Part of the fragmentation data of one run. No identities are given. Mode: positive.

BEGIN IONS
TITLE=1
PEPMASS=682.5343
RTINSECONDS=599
679.438 100
477.321 57
680.443 53
577.453 48
578.461 48
381.274 43
423.289 40
465.330 35
553.420 25
363.262 25
353.208 23
479.336 20
424.292 19
478.322 19
354.211 17
637.477 17
335.204 16
283.112 15
239.087 15
391.255 15
466.330 14
251.137 12
313.092 12
255.085 12
227.129 12
375.197 12
223.098 12
382.281 11
234.111 11
304.098 11
101.066 11
184.098 11
269.181 11
571.366 11
332.183 11
195.105 10
END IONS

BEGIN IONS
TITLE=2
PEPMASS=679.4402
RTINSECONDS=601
679.438 100
677.420 28
239.091 26
577.456 18
353.201 14
465.335 14
221.080 12
269.145 11
567.317 11
237.075 11
619.415 9
477.314 8
313.169 8
257.101 8
676.469 7
335.193 7
507.290 6
111.083 6
293.174 6
553.411 6
193.087 6
381.273 6
335.238 5
363.261 5
320.150 5
195.098 5
234.110 5
637.472 5
565.294 5
567.392 5
675.460 5
197.102 4
617.405 4
157.104 4
620.424 4
495.810 4
END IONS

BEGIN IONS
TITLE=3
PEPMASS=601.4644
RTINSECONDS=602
601.465 100
322.163 21
599.433 14
258.146 13
288.193 10
376.211 9
117.096 9
177.127 9
323.170 9
127.074 9
287.246 9
386.294 8
520.962 8
196.097 8
329.360 8
361.158 8
419.077 8
512.746 8
547.405 8
575.609 8
435.301 8
400.269 8
414.305 8
427.317 8
431.341 8
159.119 8
195.006 8
229.141 8
276.148 8
323.195 8
111.117 7
464.252 7
151.152 7
216.133 7
236.135 7
332.198 7
END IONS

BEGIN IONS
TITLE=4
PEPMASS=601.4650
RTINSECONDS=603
601.462 100
421.255 27
224.099 13
422.263 12
322.167 12
178.120 9
293.172 9
176.101 9
574.450 9
181.106 8
259.172 8
432.771 8
503.323 8
408.307 8
157.126 8
233.121 8
122.063 8
598.558 8
418.248 7
282.057 7
224.131 7
295.201 7
371.230 7
557.300 7
130.158 7
461.527 7
475.312 7
213.104 7
289.227 7
375.213 7
239.086 6
370.794 6
426.332 6
458.249 6
491.319 6
184.134 6
END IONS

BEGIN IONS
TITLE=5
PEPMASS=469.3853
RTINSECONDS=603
469.389 100
289.288 14
466.533 10
95.086 9
422.065 8
215.103 8
287.239 8
258.117 8
386.009 7
233.157 7
379.422 7
133.086 7
260.271 6
403.329 6
440.330 6
346.260 6
427.268 6
212.238 6
220.173 6
105.076 5
357.191 5
145.082 5
311.215 5
334.805 5
466.383 5
209.067 5
467.530 5
425.261 5
381.251 5
301.805 4
383.315 4
467.348 4
466.413 3
318.321 3
436.970 3
END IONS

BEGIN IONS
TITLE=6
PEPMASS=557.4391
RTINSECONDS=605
557.439 100
223.058 4
111.008 3
253.111 3
135.040 3
542.490 3
213.093 3
271.122 3
205.142 3
233.178 3
279.276 3
555.377 3
196.168 3
274.105 3
177.171 3
445.246 3
185.092 3
378.910 3
495.361 3
123.075 3
250.994 3
554.520 3
312.313 3
554.099 3
231.137 3
442.522 3
284.171 2
459.399 2
209.121 2
553.678 2
237.101 2
271.213 2
287.219 2
226.135 2
555.578 2
236.123 2
END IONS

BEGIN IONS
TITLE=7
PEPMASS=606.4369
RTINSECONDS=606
322.165 100
276.159 35
434.289 28
323.168 26
304.155 20
606.434 17
546.415 9
388.285 9
217.122 8
258.149 8
435.296 7
235.135 6
305.158 6
277.162 6
192.064 6
547.415 5
280.157 4
324.170 4
416.283 3
262.141 3
417.286 3
253.138 3
216.137 3
189.131 3
135.080 3
263.124 3
227.107 3
604.423 2
281.161 2
306.160 2
146.057 2
175.113 2
234.146 2
END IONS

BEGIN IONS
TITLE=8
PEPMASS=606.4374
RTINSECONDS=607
322.165 100
276.160 25
434.291 24
323.169 21
304.157 16
606.435 11
546.417 10
258.147 9
435.295 8
305.157 8
277.162 6
280.153 6
388.283 6
235.132 6
189.126 5
262.142 5
263.134 5
324.168 4
416.279 4
217.123 4
306.157 3
547.421 3
192.068 3
286.141 3
295.190 3
216.138 3
260.162 3
175.112 3
250.179 3
230.159 3
281.137 3
278.169 2
603.414 2
264.270 2
294.169 2
417.283 2
END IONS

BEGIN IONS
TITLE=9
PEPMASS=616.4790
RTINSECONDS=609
177.087 100
345.218 36
337.237 34
265.178 28
213.077 24
441.322 24
214.077 21
309.201 20
193.121 20
178.091 19
374.213 17
613.490 16
157.127 16
193.051 15
303.136 14
560.425 14
207.137 13
264.266 13
287.158 13
290.188 13
202.132 13
259.169 13
347.249 13
371.261 13
462.468 13
579.365 13
267.124 13
194.119 12
233.224 12
212.065 12
269.141 12
431.395 12
211.061 12
267.173 12
276.196 12
299.313 12
END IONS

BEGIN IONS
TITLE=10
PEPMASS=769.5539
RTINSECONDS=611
334.166 100
352.176 72
408.239 46
332.144 35
335.170 27
306.169 26
714.481 22
164.010 22
767.518 21
184.075 20
409.242 19
283.119 17
353.181 15
260.163 15
316.155 14
288.160 14
305.143 14
712.473 13
477.329 13
602.371 12
390.230 12
629.548 12
379.225 12
765.498 11
270.149 11
422.253 11
336.166 11
341.306 11
290.927 11
445.900 11
482.296 11
350.157 10
521.359 10
367.213 10
421.254 10
315.180 10
END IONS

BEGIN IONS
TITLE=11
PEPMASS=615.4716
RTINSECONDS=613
615.473 100
345.217 62
373.210 36
286.188 31
168.994 25
165.060 24
177.113 24
240.055 23
81.070 23
158.965 23
477.311 23
184.889 22
119.089 22
588.470 22
133.091 22
557.510 22
231.131 21
392.226 21
86.094 21
304.187 21
275.205 20
595.463 20
612.419 20
222.100 20
203.125 20
346.211 20
223.096 19
281.172 19
311.292 19
391.218 19
430.247 19
445.261 19
177.091 19
193.126 19
397.275 19
597.394 19
END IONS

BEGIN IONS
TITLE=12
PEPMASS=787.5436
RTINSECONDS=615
184.073 100
787.546 48
727.510 22
728.530 13
124.086 10
185.079 9
705.541 8
361.233 8
785.590 8
441.270 8
317.226 8
690.658 8
373.224 7
736.077 7
487.313 7
216.092 7
226.120 7
444.347 6
112.026 6
284.810 6
353.967 6
514.344 6
242.281 6
275.093 6
309.104 6
323.156 6
470.979 6
162.018 6
233.174 6
526.347 6
511.207 6
157.116 6
235.833 6
251.145 6
279.112 6
320.207 6
END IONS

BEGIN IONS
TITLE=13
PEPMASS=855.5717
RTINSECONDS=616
855.573 100
415.220 30
341.214 24
433.236 20
792.573 20
293.174 19
388.242 18
184.072 17
416.225 17
688.460 17
853.595 16
851.533 14
572.395 14
516.322 13
387.225 13
791.567 13
691.443 12
522.360 12
685.442 12
689.479 12
118.094 12
288.193 12
513.273 11
376.230 11
86.889 10
342.229 10
376.168 10
462.348 10
507.287 10
518.333 10
602.348 10
133.904 10
521.349 10
853.538 10
209.159 10
471.269 10
END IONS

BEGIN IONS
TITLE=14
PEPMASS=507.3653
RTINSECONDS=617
507.362 100
254.248 18
396.254 18
109.098 16
505.337 16
239.144 15
98.105 15
281.263 15
130.065 14
97.957 14
135.112 14
224.125 14
240.157 14
299.303 14
505.283 14
133.102 13
299.354 12
393.228 12
376.288 12
148.112 12
283.110 12
489.479 11
280.264 11
282.288 11
211.150 11
136.043 11
327.890 10
207.174 10
279.081 10
395.239 10
216.186 10
263.155 10
504.425 10
193.049 10
284.118 10
394.230 10
END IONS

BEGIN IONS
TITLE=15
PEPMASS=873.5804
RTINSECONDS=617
873.576 100
813.557 27
870.590 25
791.573 18
792.572 17
869.579 17
346.249 16
814.554 16
82.871 14
706.483 14
425.212 13
690.641 13
319.114 12
619.426 12
645.535 12
200.860 12
194.116 12
335.147 11
265.252 11
247.141 11
567.354 11
547.326 11
578.397 11
834.579 11
579.330 10
619.514 10
679.447 10
687.432 10
305.994 10
310.115 10
415.176 10
808.564 10
813.506 10
519.243 10
680.434 10
180.895 10
END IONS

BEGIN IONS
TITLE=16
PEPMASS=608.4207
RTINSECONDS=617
605.402 100
225.075 76
606.407 56
608.419 52
547.391 28
227.090 24
493.277 24
207.063 21
321.128 21
297.203 20
433.261 18
495.285 17
546.386 17
226.079 16
434.259 15
308.151 15
480.337 14
153.093 13
281.134 13
228.092 13
181.088 13
368.205 13
322.161 13
545.379 12
180.075 12
574.583 12
350.198 11
76.939 11
179.067 10
496.295 10
304.154 9
551.346 9
549.331 9
198.159 9
189.053 8
489.386 8
END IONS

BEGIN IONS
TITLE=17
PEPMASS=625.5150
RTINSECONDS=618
622.029 100
264.268 74
623.031 25
264.124 20
622.475 18
257.078 16
262.110 16
289.937 16
511.270 16
540.005 16
482.061 15
150.090 15
312.942 15
395.977 14
267.090 14
299.298 13
477.997 13
269.311 13
147.117 13
189.157 13
414.969 13
247.928 13
225.076 12
216.098 12
221.039 11
265.132 11
290.936 11
578.445 11
280.119 11
254.143 11
308.189 11
375.848 11
381.344 11
415.962 11
453.313 11
461.267 11
END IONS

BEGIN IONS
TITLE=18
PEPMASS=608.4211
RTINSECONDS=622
608.420 100
605.400 92
495.291 82
606.402 76
225.077 45
239.056 38
221.044 30
355.067 28
430.297 22
310.307 22
181.086 21
282.279 21
493.279 18
496.296 18
207.031 18
350.189 18
547.415 17
299.058 16
205.132 15
425.433 15
226.088 14
430.246 14
227.086 14
476.240 14
121.061 13
604.444 13
494.326 13
545.381 13
370.189 13
563.351 13
497.289 13
228.236 13
328.332 13
434.255 13
150.064 12
247.054 12
END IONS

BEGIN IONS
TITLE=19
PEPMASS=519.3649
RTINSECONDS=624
519.370 100
407.240 79
307.110 66
363.171 51
251.045 43
364.172 28
517.330 25
278.142 23
295.121 21
408.243 20
187.148 19
250.146 19
217.160 17
111.119 14
252.055 14
217.198 14
234.163 14
151.149 13
251.152 13
516.542 13
133.097 13
409.237 13
253.187 12
408.275 12
191.112 12
223.168 12
517.446 12
103.056 12
120.076 12
136.087 12
208.125 12
420.247 12
461.433 12
265.132 12
437.352 12
145.104 11
END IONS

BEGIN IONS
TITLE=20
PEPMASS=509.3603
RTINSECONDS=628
509.359 100
397.236 19
256.260 13
282.290 13
398.240 13
119.085 12
175.027 12
138.128 11
111.079 10
366.226 10
207.134 9
241.193 9
413.412 9
171.021 8
381.818 8
197.887 8
507.654 8
316.257 8
285.098 7
471.344 7
261.147 7
319.809 7
339.147 7
481.411 7
211.202 7
255.222 7
350.311 7
133.089 7
264.266 7
364.778 7
334.812 6
426.808 6
226.213 6
226.890 6
372.166 6
465.375 6
END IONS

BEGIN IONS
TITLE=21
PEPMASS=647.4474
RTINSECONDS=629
264.267 100
647.449 61
282.277 34
262.256 23
535.328 15
423.206 14
645.510 13
252.266 12
176.046 12
313.287 11
347.278 11
538.346 10
346.283 10
188.147 9
536.319 9
556.525 9
253.073 9
507.445 9
474.306 9
316.115 8
482.445 8
517.317 8
228.167 8
93.068 8
214.130 8
519.302 8
581.292 8
265.200 8
534.349 7
232.157 7
262.285 7
518.288 7
118.098 7
209.130 7
290.204 7
320.228 7
END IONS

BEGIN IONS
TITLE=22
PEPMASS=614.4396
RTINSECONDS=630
614.439 100
502.315 28
264.272 21
503.312 18
239.062 17
93.073 14
612.645 14
236.169 13
277.141 13
211.094 13
365.272 13
239.093 12
222.127 12
431.251 12
119.946 11
291.303 11
362.315 11
178.125 11
173.133 11
187.126 11
267.087 11
214.072 11
439.300 11
612.385 10
193.090 10
169.053 10
252.161 10
257.068 10
302.251 10
390.186 10
106.941 10
156.174 10
181.056 10
295.149 10
249.204 10
560.530 10
END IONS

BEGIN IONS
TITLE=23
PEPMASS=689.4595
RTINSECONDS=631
689.458 100
577.338 20
309.133 19
687.481 13
310.137 12
157.119 11
311.134 9
146.111 8
176.137 8
184.871 8
228.185 8
255.156 8
242.284 8
266.134 7
596.275 7
333.199 7
518.841 7
308.153 7
538.588 7
292.298 7
309.163 7
447.320 7
627.471 7
431.230 7
625.417 7
132.036 7
539.601 6
628.449 6
309.230 6
632.455 6
85.057 6
345.218 6
353.268 6
354.229 6
387.245 6
123.121 6
END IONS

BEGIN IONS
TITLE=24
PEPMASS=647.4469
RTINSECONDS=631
264.269 100
647.440 33
262.249 26
282.282 22
507.437 17
346.269 17
265.273 13
252.267 12
645.495 11
645.374 10
109.099 9
560.566 9
280.264 9
135.119 9
589.452 8
438.289 8
632.638 8
645.546 8
95.086 8
362.197 8
535.330 8
585.480 8
260.159 8
361.668 8
538.323 8
546.350 8
604.545 8
264.185 7
519.325 7
537.338 7
536.180 7
645.435 7
283.281 7
490.438 7
299.238 7
337.261 7
END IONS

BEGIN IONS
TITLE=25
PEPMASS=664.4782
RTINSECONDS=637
664.478 100
552.352 36
380.204 17
264.267 17
440.227 14
492.339 12
381.210 11
398.213 11
661.461 10
553.367 10
554.360 10
493.345 9
278.140 9
437.257 9
260.128 9
441.236 9
291.208 8
394.215 8
335.209 8
605.467 8
262.143 8
510.355 8
604.453 7
279.146 7
135.115 7
280.164 7
86.102 7
282.285 7
493.312 7
466.516 6
226.145 6
325.157 6
553.356 6
397.308 6
87.047 6
109.103 6
END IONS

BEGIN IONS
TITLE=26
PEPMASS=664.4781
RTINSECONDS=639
664.477 100
552.351 47
264.265 24
492.328 22
440.220 20
216.137 17
661.465 16
495.275 16
290.203 15
662.514 15
282.280 15
278.139 13
662.469 13
604.462 12
396.224 12
309.290 12
380.212 11
554.357 11
470.336 11
195.173 11
207.146 11
216.923 11
109.098 10
234.150 10
551.331 10
235.156 10
496.324 10
252.271 9
651.093 9
298.169 9
394.239 9
508.363 9
662.397 9
407.287 9
279.164 9
493.330 9
END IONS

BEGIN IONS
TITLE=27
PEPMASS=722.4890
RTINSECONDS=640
722.492 100
719.473 60
285.097 59
221.080 33
720.482 33
184.076 30
661.466 28
220.070 25
203.131 24
120.963 24
128.035 24
302.143 23
338.126 23
249.073 23
465.325 22
539.564 22
267.086 22
313.199 22
184.892 21
264.120 21
286.101 21
268.089 21
203.069 20
257.104 20
308.304 20
332.253 20
353.204 20
355.273 20
282.284 20
519.500 20
277.143 19
659.473 19
186.132 18
209.078 18
329.306 18
444.239 18
END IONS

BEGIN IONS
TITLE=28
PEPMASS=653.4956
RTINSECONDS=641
653.496 100
265.271 64
264.270 55
282.279 32
298.279 22
252.280 17
551.407 16
177.097 16
203.052 15
240.138 15
254.283 15
278.108 14
651.523 14
206.103 14
267.087 14
254.251 13
268.298 13
221.080 13
371.230 13
449.369 13
301.294 13
482.266 13
368.394 13
538.327 12
284.278 12
318.254 12
492.324 12
173.149 12
131.069 11
352.256 11
651.465 11
231.204 11
301.967 11
293.325 11
386.224 11
313.203 11
END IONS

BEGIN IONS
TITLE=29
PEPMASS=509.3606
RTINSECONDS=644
509.362 100
397.235 55
398.232 17
469.327 12
132.079 11
382.363 10
507.560 10
97.099 10
155.110 10
323.201 9
198.100 9
242.256 9
258.881 9
451.483 8
184.069 8
356.189 8
469.410 8
157.037 8
178.114 8
318.797 8
281.170 8
107.085 8
140.109 8
224.906 8
265.146 7
254.246 7
324.209 7
371.146 7
79.009 7
329.920 7
397.288 7
260.082 7
350.825 7
95.061 7
215.173 7
151.071 6
END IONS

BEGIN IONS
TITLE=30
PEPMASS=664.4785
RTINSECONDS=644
664.478 100
662.498 87
552.352 51
553.357 21
264.267 16
550.373 15
438.246 10
324.146 10
372.246 10
282.274 9
216.138 9
278.134 9
609.418 9
496.299 8
380.208 8
492.331 8
554.359 8
510.325 7
438.742 7
379.840 7
425.401 7
548.394 7
551.371 7
508.355 7
381.271 7
420.310 7
556.784 7
121.103 7
157.955 7
203.123 6
380.162 6
189.095 6
605.455 6
400.245 6
440.224 6
291.120 6
END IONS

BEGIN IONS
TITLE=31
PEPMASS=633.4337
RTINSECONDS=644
633.434 100
264.270 60
521.309 38
409.185 30
522.309 16
262.279 14
347.186 13
631.394 13
132.100 13
131.035 12
274.122 12
423.292 12
523.312 11
203.128 11
521.429 11
304.224 10
396.337 10
109.077 10
215.179 10
268.287 10
278.223 10
618.607 10
263.985 10
283.283 10
241.067 10
591.576 10
613.474 10
448.683 10
523.142 9
575.429 9
349.133 9
208.062 9
265.265 9
586.414 9
624.254 9
179.137 9
END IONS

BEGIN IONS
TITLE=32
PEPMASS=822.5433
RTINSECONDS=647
283.115 100
822.541 99
819.528 59
820.547 49
761.511 29
759.503 26
284.117 23
818.565 18
323.118 17
90.980 16
166.127 16
280.248 16
377.222 16
160.113 15
375.201 15
758.038 15
197.094 15
105.072 14
820.330 14
525.349 14
681.576 14
281.117 14
292.103 14
305.096 14
237.109 14
245.080 14
275.229 14
278.105 14
310.164 14
325.124 14
646.424 14
184.072 13
265.108 13
266.103 13
288.973 13
295.132 13
END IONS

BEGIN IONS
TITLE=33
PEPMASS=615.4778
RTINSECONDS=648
177.089 100
193.118 64
469.350 57
337.236 54
309.203 42
178.091 28
264.272 27
149.063 26
221.045 25
497.374 25
470.358 24
362.301 23
611.904 23
353.271 21
338.237 20
151.074 20
169.044 19
388.258 16
559.516 16
265.179 15
143.068 15
263.059 15
297.130 15
196.066 14
219.104 14
460.303 14
223.061 14
309.160 14
325.238 14
237.142 14
579.019 13
108.911 13
152.097 13
134.987 13
195.068 13
179.104 12
END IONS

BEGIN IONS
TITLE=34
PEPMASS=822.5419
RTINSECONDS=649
822.544 100
820.543 52
819.528 50
761.514 38
819.537 25
818.559 25
323.113 23
650.398 22
395.242 22
283.114 18
760.555 18
266.140 17
284.123 17
760.509 17
265.136 17
266.721 16
168.075 16
187.113 16
477.287 15
438.330 14
390.200 14
381.162 14
558.469 14
361.181 13
483.341 13
233.173 13
760.377 13
781.577 13
309.124 13
333.206 13
496.275 13
645.429 13
281.102 12
392.171 12
403.257 12
406.187 12
END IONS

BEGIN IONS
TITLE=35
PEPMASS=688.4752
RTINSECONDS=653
688.477 100
313.177 26
464.228 26
686.608 21
578.406 21
358.202 15
263.202 15
133.084 14
554.405 14
603.607 14
403.305 14
449.546 14
278.287 13
471.384 13
184.073 13
604.464 13
447.332 12
571.509 12
554.455 12
265.168 12
361.025 12
378.315 12
587.487 12
418.254 11
516.307 11
686.430 11
324.297 11
646.995 11
184.214 11
448.404 11
312.096 11
452.188 11
479.263 11
571.352 11
686.572 11
296.192 10
END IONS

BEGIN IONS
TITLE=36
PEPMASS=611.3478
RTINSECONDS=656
313.180 100
553.389 58
554.390 52
197.077 24
239.056 21
314.188 19
149.061 18
555.389 17
221.043 15
609.366 15
263.198 13
87.047 13
547.534 12
329.244 12
609.331 12
426.408 12
123.117 11
150.075 11
282.275 11
352.315 11
135.114 11
608.470 11
169.046 10
275.795 10
240.058 10
609.510 10
249.261 10
283.273 10
133.095 9
158.817 9
233.196 9
241.066 9
310.212 9
565.567 9
407.238 9
424.998 9
END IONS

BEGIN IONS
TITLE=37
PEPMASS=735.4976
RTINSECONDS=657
735.497 100
184.072 40
239.091 32
733.483 29
732.523 15
731.512 10
257.100 8
221.079 8
237.074 7
553.407 7
675.477 5
449.217 5
193.086 5
240.095 5
293.171 4
313.183 4
255.087 4
621.356 4
291.159 4
676.498 4
348.144 3
692.797 3
209.081 3
261.071 3
673.470 3
104.110 3
184.100 3
195.101 3
323.287 3
337.095 3
615.447 3
677.495 3
186.084 3
194.088 3
222.083 3
623.375 3
END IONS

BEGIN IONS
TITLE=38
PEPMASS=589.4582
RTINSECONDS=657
587.547 100
587.617 19
227.026 18
352.183 16
155.144 15
310.304 14
351.256 14
421.247 14
313.202 13
587.374 13
448.302 13
457.299 13
137.127 13
171.114 13
429.324 13
418.473 12
479.297 12
543.294 12
518.521 12
545.410 12
558.011 12
329.200 12
410.412 10
565.379 10
132.061 10
233.047 10
257.924 10
123.013 9
140.024 9
564.359 9
587.428 9
488.180 9
533.272 9
516.527 9
385.922 9
547.003 9
END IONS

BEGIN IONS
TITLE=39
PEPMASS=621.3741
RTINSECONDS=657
313.180 100
264.267 96
619.363 87
619.444 51
619.595 39
265.273 36
540.004 35
554.397 34
193.053 33
619.518 33
555.398 29
99.050 27
248.984 26
540.116 24
553.377 24
282.280 23
250.977 22
252.265 22
324.292 21
558.020 21
457.998 20
478.985 20
150.095 19
242.193 19
112.907 19
252.210 18
347.114 18
194.049 18
341.669 18
455.265 18
557.020 18
593.547 18
163.115 18
262.242 18
277.216 18
309.330 18
END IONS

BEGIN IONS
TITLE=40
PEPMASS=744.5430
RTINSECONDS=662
744.539 100
742.523 14
157.121 13
251.091 12
604.542 12
633.421 11
369.175 10
632.418 10
603.534 8
95.084 8
322.163 7
634.432 7
290.198 7
323.115 7
99.078 7
371.181 7
406.333 7
296.081 7
348.138 7
686.508 7
233.081 6
372.925 6
460.265 6
127.137 6
207.063 6
633.385 6
684.520 6
686.291 6
712.549 6
69.930 6
314.132 6
173.169 6
241.196 6
300.094 6
109.102 6
313.090 6
END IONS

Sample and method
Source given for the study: Homo sapiens
Acquired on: maXis
Preparation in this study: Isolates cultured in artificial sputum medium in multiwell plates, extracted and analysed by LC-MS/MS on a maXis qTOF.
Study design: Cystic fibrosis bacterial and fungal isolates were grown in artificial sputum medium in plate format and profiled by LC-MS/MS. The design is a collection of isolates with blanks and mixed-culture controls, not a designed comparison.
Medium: artificial sputum medium
Material: culture
Study: CF Strains ASM Media
